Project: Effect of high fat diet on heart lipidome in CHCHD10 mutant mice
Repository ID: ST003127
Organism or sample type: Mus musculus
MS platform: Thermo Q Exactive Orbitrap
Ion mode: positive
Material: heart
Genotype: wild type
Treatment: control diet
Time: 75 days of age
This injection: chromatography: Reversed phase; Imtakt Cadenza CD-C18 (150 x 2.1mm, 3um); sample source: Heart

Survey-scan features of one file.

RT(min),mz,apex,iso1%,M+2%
23.92,902.815,1.6e6,59,-
23.92,893.699,1.6e6,55,-
23.92,893.583,1.3e6,-,-
23.92,829.727,7.3e5,-,-
23.92,832.812,7.0e5,66,-
23.92,1121.995,4.3e5,-,-
23.92,984.835,2.3e5,-,-
23.94,956.862,4.1e6,74,-
23.94,942.846,3.1e6,71,-
23.94,982.878,3.0e6,71,-
23.94,863.787,1.2e6,-,-
23.94,919.715,1.2e6,69,-
23.94,979.772,9.3e5,-,-
23.94,866.735,9.1e5,61,-
23.94,881.759,7.6e5,-,-
23.94,830.728,6.2e5,-,-
23.94,1018.879,5.8e5,-,-
23.94,856.748,5.2e5,-,-
23.96,968.864,2.3e6,71,20
23.96,940.833,1.5e6,66,-
23.96,928.832,1.2e6,66,-
23.96,969.730,7.2e5,-,-
23.96,1010.850,5.3e5,-,-
23.96,1058.908,4.0e5,-,-
23.96,790.536,3.9e5,-,-
23.96,736.061,3.6e5,-,-
23.96,794.564,3.5e5,-,-
23.98,953.755,2.4e6,74,-
23.98,806.568,1.7e6,58,-
23.98,1032.893,1.2e6,57,-
23.98,910.784,1.0e6,78,-
23.98,811.603,9.2e5,-,-
23.98,782.568,8.6e5,-,-
23.98,578.623,8.0e5,31,-
23.98,761.588,6.0e5,-,-
23.98,784.581,4.6e5,-,-
24.01,927.740,3.1e6,71,-
24.01,1006.879,1.9e6,59,-
24.01,372.319,1.2e6,-,-
24.01,980.861,9.0e5,-,-
24.01,943.714,7.1e5,84,-
24.01,1019.881,4.8e5,-,-
24.01,809.586,4.1e5,-,-
24.01,748.526,3.9e5,-,-
24.01,695.009,3.8e5,-,-
24.01,734.568,2.7e5,-,-
24.03,662.947,9.3e5,-,-
24.03,980.771,6.8e5,-,-
24.03,970.733,5.4e5,-,-
24.03,991.848,5.1e5,-,-
24.03,1005.785,4.1e5,-,-
24.03,917.700,2.8e5,-,-
24.03,415.211,2.6e5,-,-
24.05,992.863,1.2e6,77,-
24.05,409.382,1.2e6,30,-
24.05,815.782,9.9e5,66,-
24.05,965.833,5.3e5,-,-
24.05,1052.862,5.0e5,-,-
24.05,776.557,3.7e5,-,-
24.07,886.785,4.1e6,65,-
24.07,1034.907,9.1e5,88,-
24.07,1020.894,6.8e5,73,-
24.07,971.744,6.7e5,50,-
24.07,839.708,5.4e5,-,-
24.07,813.692,4.5e5,-,-
24.07,515.424,3.3e5,-,-
24.07,817.609,2.7e5,-,-
24.09,929.754,4.2e6,57,25
24.09,955.768,2.9e6,51,16
24.09,1008.892,1.8e6,63,29
24.09,912.799,1.7e6,65,-
24.09,994.877,1.2e6,84,28
24.09,966.847,1.1e6,76,-
24.09,945.728,8.7e5,68,-
24.09,793.556,7.6e5,-,-
24.09,981.866,5.8e5,-,-
24.09,1060.924,3.1e5,-,-
24.09,537.488,2.9e5,-,-
24.09,988.830,2.8e5,-,-
24.11,1026.845,2.3e6,73,-
24.11,981.787,7.0e5,39,-
24.11,904.778,3.3e5,-,-
24.11,482.405,3.3e5,-,-
24.13,936.800,9.8e5,-,-
24.13,708.664,6.8e5,57,-
24.13,931.797,6.3e5,-,-
24.15,851.733,1.2e6,-,-
24.15,962.815,9.9e5,71,-
24.15,870.826,6.5e5,-,-
24.17,871.845,4.0e6,64,-
24.17,856.808,3.3e6,36,-
24.19,603.534,2.9e6,-,-
24.19,885.859,2.8e6,-,-
24.19,886.860,2.5e6,39,-
24.19,569.540,1.3e6,-,-
24.19,843.683,1.2e6,-,-
24.19,883.775,1.2e6,-,-
24.19,855.811,1.2e6,-,-
24.19,860.842,8.9e5,39,-
24.21,869.698,2.4e6,70,17
24.21,875.716,1.2e6,-,-
24.21,912.882,1.0e6,-,-
24.23,930.848,3.0e6,63,-
24.23,551.503,3.0e6,-,-
24.23,602.522,2.9e6,-,-
24.23,891.817,2.1e6,-,-
24.23,866.814,1.6e6,50,-
24.23,857.759,1.5e6,70,-
24.23,879.810,1.2e6,-,-
24.23,884.778,1.2e6,-,-
24.23,627.534,9.7e5,-,-
24.25,916.830,3.7e6,67,-
24.25,552.507,1.8e6,-,-
24.25,943.850,1.2e6,-,-
24.25,1012.863,6.5e5,-,-
24.27,895.714,2.9e6,53,-
24.27,921.729,1.7e6,55,-
24.27,938.813,1.5e6,55,-
24.27,880.830,1.4e6,84,-
24.27,801.693,8.9e5,-,-
24.27,760.584,8.7e5,-,-
24.27,858.829,6.3e5,-,-
24.27,663.947,4.8e5,-,-
24.29,932.809,1.2e6,85,-
24.29,964.718,8.3e5,-,-
24.29,882.749,8.2e5,-,-
24.31,996.893,7.8e5,-,-
24.31,1035.911,5.3e5,-,-
24.31,750.558,5.3e5,-,-
24.31,537.487,4.6e5,-,-
24.33,606.654,1.5e6,43,-
24.33,1054.878,4.6e5,-,-
24.33,789.619,3.7e5,-,-
24.33,938.702,3.7e5,-,-
24.33,833.745,3.6e5,-,-
24.35,1028.861,1.9e6,66,-
24.35,793.556,4.2e5,-,-
24.35,482.405,3.6e5,-,-
24.35,739.055,3.1e5,-,-
24.35,921.773,2.7e5,-,-
24.35,844.688,2.7e5,-,-
24.37,973.760,6.9e5,61,29
24.37,947.745,5.9e5,79,-
24.37,882.790,4.9e5,-,-
24.37,677.000,3.3e5,-,-
24.37,864.695,3.3e5,-,-
24.37,625.518,3.0e5,-,-
24.37,529.439,2.5e5,-,-
24.37,782.567,2.4e5,-,-
24.39,931.771,3.0e6,54,-
24.39,957.785,2.8e6,49,14
24.39,1010.908,1.1e6,100,-
24.39,964.830,1.0e6,67,-
24.39,1036.924,9.7e5,79,-
24.39,983.801,8.5e5,57,-
24.39,1022.909,6.9e5,75,-
24.39,893.755,6.7e5,58,-
24.39,1008.894,6.3e5,-,-
24.39,995.881,6.1e5,-,-
24.39,841.724,5.9e5,66,-
24.39,959.827,5.6e5,-,-
24.39,815.707,5.5e5,61,-
24.39,1062.940,3.7e5,-,-
24.39,991.848,3.6e5,-,-
24.39,856.774,3.4e5,-,-
24.39,870.752,3.3e5,-,-
24.39,972.799,3.3e5,-,-
24.39,786.600,3.0e5,-,-
24.39,999.773,2.8e5,-,-
24.39,438.378,2.7e5,-,-
24.39,1055.881,2.6e5,-,-
24.39,735.060,2.3e5,-,-
24.41,906.790,2.3e6,-,-
24.41,940.830,1.3e6,-,-
24.41,867.741,8.4e5,61,-
24.41,968.861,7.9e5,71,-
24.41,1020.893,4.1e5,-,-
24.41,1007.874,3.6e5,-,-
24.41,660.951,3.6e5,-,-
24.41,751.561,2.8e5,-,-
24.41,806.723,2.5e5,-,-
24.41,515.424,2.1e5,-,-
24.43,997.898,5.3e5,-,-
24.43,661.951,4.2e5,-,-
24.43,888.871,3.4e5,-,-
24.43,618.512,2.5e5,-,-
24.43,1121.995,2.3e5,-,-
24.43,678.000,2.2e5,-,-
24.45,837.732,3.8e5,-,-
24.45,550.628,2.9e5,-,-
24.45,526.431,2.8e5,-,-
24.47,1004.861,3.7e6,89,-
24.47,941.832,1.1e6,-,-
24.47,688.602,8.5e5,-,-
24.47,966.733,7.8e5,72,-
24.47,958.825,7.4e5,-,-
24.47,992.748,5.4e5,-,-
24.47,880.775,4.3e5,-,-
24.47,392.287,4.0e5,-,-
24.49,923.746,2.1e6,82,30
24.49,966.845,9.2e5,-,-
24.49,886.792,8.0e5,-,-
24.51,934.822,3.4e6,73,-
24.51,1014.879,6.6e5,85,-
24.51,339.289,2.2e5,-,-
24.53,1030.877,1.5e6,-,-
24.53,1012.925,1.2e6,-,-
24.53,858.751,6.2e5,-,-
24.53,1040.897,3.4e5,-,-
24.55,933.786,1.9e6,-,-
24.55,903.725,1.7e6,-,-
24.55,903.746,1.5e6,-,-
24.55,1013.928,1.2e6,-,-
24.55,885.793,9.4e5,-,-
24.55,833.759,9.0e5,-,-
24.55,880.715,8.6e5,-,-
24.55,998.908,7.9e5,97,-
24.55,629.550,3.9e5,-,-
24.57,897.729,3.2e6,62,35
24.57,894.845,3.2e6,59,11
24.57,391.284,1.0e6,-,-
24.57,967.849,9.1e5,-,-
24.57,859.773,8.6e5,-,-
24.59,908.861,4.2e6,81,23
24.59,829.725,3.4e6,73,-
24.59,882.793,2.4e6,65,-
24.59,871.715,2.3e6,67,-
24.59,949.888,8.2e5,-,-
24.59,523.472,3.7e5,-,-
24.61,961.844,8.5e5,-,-
24.61,845.699,7.3e5,-,-
24.61,750.557,4.7e5,-,-
24.63,834.600,2.3e6,45,18
24.63,1031.882,9.1e5,-,-
24.65,795.627,1.4e6,51,-
24.65,940.716,7.0e5,73,-
24.65,884.764,6.3e5,-,-
24.65,967.736,3.9e5,-,-
24.65,794.565,3.6e5,-,-
24.65,974.816,3.6e5,-,-
24.65,695.009,3.6e5,-,-
24.67,1006.877,2.7e6,79,-
24.67,831.731,7.1e5,29,-
24.67,915.775,5.7e5,-,-
24.67,846.703,4.1e5,-,-
24.67,949.804,3.9e5,-,-
24.67,1064.955,3.2e5,64,-
24.67,1046.858,2.9e5,-,-
24.67,720.576,2.8e5,-,-
24.67,782.569,2.8e5,-,-
24.67,1057.897,2.7e5,-,-
24.69,942.846,1.5e6,72,-
24.69,896.771,7.1e5,-,-
24.69,934.787,6.5e5,-,-
24.69,986.854,5.8e5,-,-
24.69,815.672,4.1e5,-,-
24.69,832.774,3.8e5,-,-
24.69,719.573,3.7e5,-,-
24.69,768.706,2.9e5,-,-
24.69,949.761,2.8e5,-,-
24.69,906.760,2.7e5,-,-
24.69,634.686,2.5e5,-,-
24.69,997.894,2.3e5,-,-
24.71,884.806,2.4e6,64,-
24.71,959.802,1.4e6,53,-
24.71,858.790,9.9e5,48,-
24.71,985.819,7.0e5,34,-
24.71,895.772,6.5e5,-,-
24.71,1038.941,5.5e5,63,-
24.71,921.787,5.0e5,-,-
24.71,663.949,4.8e5,-,-
24.71,992.861,4.4e5,75,-
24.71,843.740,3.4e5,-,-
24.71,664.602,3.2e5,-,-
24.71,975.776,3.2e5,-,-
24.71,889.760,3.2e5,-,-
24.73,869.756,6.7e5,62,-
24.73,827.709,4.0e5,36,-
24.73,844.742,3.5e5,-,-
24.73,536.165,2.3e5,-,-
24.73,468.389,2.3e5,-,-
24.77,1033.896,7.2e5,-,-
24.77,853.726,5.1e5,60,-
24.77,969.865,4.7e5,-,-
24.77,987.857,4.4e5,-,-
24.77,1012.868,4.3e5,101,-
24.77,482.406,4.2e5,-,-
24.77,1062.885,4.1e5,91,-
24.77,677.000,3.6e5,-,-
24.77,587.540,2.7e5,-,-
24.77,728.633,2.5e5,64,-
24.77,1018.878,2.2e5,76,-
24.77,1011.836,2.2e5,-,-
24.77,1088.901,2.2e5,-,-
24.77,570.547,2.1e5,-,-
24.79,886.821,1.9e6,64,-
24.79,808.774,6.6e5,65,-
24.79,563.539,5.2e5,51,-
24.79,717.635,4.1e5,-,-
24.79,732.665,3.2e5,52,-
24.79,751.562,2.4e5,-,-
24.79,537.523,2.2e5,-,-
24.81,860.806,3.1e6,65,21
24.81,695.573,3.0e6,54,13
24.81,711.546,8.4e5,48,-
24.81,865.762,4.1e5,54,-
24.81,561.524,3.2e5,-,-
24.81,1040.955,3.0e5,-,-
24.83,935.801,3.6e6,42,-
24.83,834.790,1.7e6,61,15
24.83,1014.940,1.6e6,74,25
24.83,673.591,1.3e6,61,17
24.83,1000.925,9.6e5,75,32
24.83,961.818,6.3e5,-,-
24.83,768.554,3.9e5,-,-
24.83,735.063,3.4e5,-,-
24.83,1058.908,2.9e5,79,-
24.83,839.748,2.4e5,-,-
24.83,809.742,2.3e5,-,-
24.83,1026.938,2.3e5,-,-
24.85,974.910,2.9e6,66,25
24.85,988.868,1.4e6,-,-
24.85,994.762,7.4e5,78,-
24.85,905.928,6.8e5,-,-
24.85,631.565,6.4e5,47,-
24.85,994.873,4.8e5,93,-
24.85,1042.910,3.3e5,-,-
24.85,890.852,3.3e5,-,-
24.85,618.513,2.7e5,-,-
24.85,718.648,2.3e5,-,-
24.87,925.760,1.7e6,70,22
24.87,905.743,6.6e5,-,-
24.87,512.416,2.3e5,-,-
24.87,684.203,2.2e5,-,-
24.89,605.550,3.5e6,45,11
24.89,921.866,1.7e6,80,-
24.89,813.656,1.5e6,-,-
24.89,795.627,1.4e6,60,-
24.89,788.616,6.1e5,38,-
24.89,951.776,6.0e5,70,35
24.89,1048.875,3.0e5,-,-
24.89,473.399,2.2e5,-,-
24.91,948.893,3.9e6,63,22
24.91,962.853,2.0e6,64,-
24.91,899.745,1.6e6,61,31
24.91,989.871,1.0e6,-,-
24.91,1032.892,8.9e5,-,-
24.91,941.794,5.9e5,46,-
24.91,942.734,3.1e5,-,-
24.91,526.432,2.7e5,-,-
24.91,550.629,2.5e5,-,-
24.93,579.535,2.5e6,40,-
24.93,968.749,8.7e5,62,-
24.93,1058.998,4.2e5,65,-
24.93,565.555,3.2e5,-,-
24.95,982.877,3.9e6,-,-
24.95,857.756,3.3e6,60,20
24.95,912.836,3.0e6,-,-
24.95,936.892,2.0e6,57,20
24.95,894.844,9.5e5,71,20
24.95,873.730,6.0e5,57,-
24.95,392.288,3.4e5,-,-
24.95,438.379,2.4e5,-,-
24.97,1008.893,2.4e6,62,-
24.97,704.633,8.2e5,31,-
24.97,383.367,7.2e5,28,-
24.97,891.778,2.3e5,-,-
25.01,938.851,2.5e6,71,-
25.03,983.882,2.7e6,-,-
25.03,913.840,1.6e6,-,-
25.03,1035.912,4.9e5,-,-
25.03,1015.887,3.6e5,-,-
25.03,987.833,3.3e5,-,-
25.03,1040.898,2.9e5,74,-
25.03,1013.850,2.3e5,-,-
25.05,918.847,3.7e6,59,-
25.05,944.862,1.9e6,69,-
25.05,806.569,1.7e6,54,-
25.05,671.573,1.6e6,53,-
25.05,970.878,7.1e5,63,-
25.05,917.791,4.8e5,54,-
25.05,784.584,3.0e5,-,-
25.05,687.546,2.8e5,57,-
25.05,769.557,2.3e5,-,-
25.05,949.815,2.2e5,-,-
25.07,892.832,2.8e6,63,-
25.07,693.637,6.4e5,31,-
25.07,662.717,3.3e5,-,-
25.07,897.783,3.2e5,-,-
25.07,675.608,2.4e5,-,-
25.09,867.820,9.0e5,32,-
25.09,1090.916,4.9e5,69,38
25.11,718.649,4.7e5,59,-
25.11,1022.905,2.2e5,70,-
25.13,1034.907,5.9e5,-,-
25.13,845.795,4.2e5,46,-
25.15,888.837,3.1e6,63,20
25.15,563.540,1.4e6,42,-
25.15,867.777,1.1e6,55,18
25.15,589.555,8.2e5,41,-
